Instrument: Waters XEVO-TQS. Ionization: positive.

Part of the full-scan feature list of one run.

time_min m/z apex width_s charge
8.39 666.976 6.4e6 53 -
8.39 520.331 6.1e6 21 -
8.39 696.292 5.9e6 37 -
8.44 150.189 2.2e7 142 -
8.44 507.976 1.7e7 38 -
8.44 508.168 1.1e7 57 -
8.44 628.507 7.3e6 47 -
8.44 496.454 6.8e6 38 -
8.44 754.922 6.2e6 28 -
8.44 628.187 6.2e6 73 -
8.53 118.049 1.9e7 259 -
8.53 117.921 1.6e7 259 -
8.53 150.381 1.6e7 142 -
8.58 149.932 2.3e7 139 -
8.58 149.868 2.3e7 132 -
8.58 150.253 2.2e7 139 -
8.58 149.740 1.9e7 139 -
8.58 118.305 1.7e7 256 -
8.58 623.259 6.7e6 56 -
8.58 628.123 6.4e6 31 -
8.58 754.795 6.1e6 50 -
8.64 150.317 2.2e7 132 -
8.64 149.804 1.9e7 135 -
8.64 149.676 1.5e7 154 -
8.64 798.703 6.8e6 86 -
8.64 518.602 6.5e6 50 -
8.64 535.117 6.4e6 43 -
8.69 117.857 1.8e7 259 -
8.69 622.875 7.3e6 56 -
8.69 540.046 6.8e6 72 -
8.69 584.149 6.7e6 50 -
8.69 622.938 6.2e6 69 -
8.69 667.168 6.0e6 43 -
8.74 606.616 7.9e6 47 -
8.74 666.912 7.1e6 56 -
8.74 518.282 6.8e6 83 -
8.74 607.960 6.6e6 70 -
8.74 583.893 6.3e6 40 -
8.74 651.934 6.1e6 22 -
8.79 149.612 9.9e6 123 -
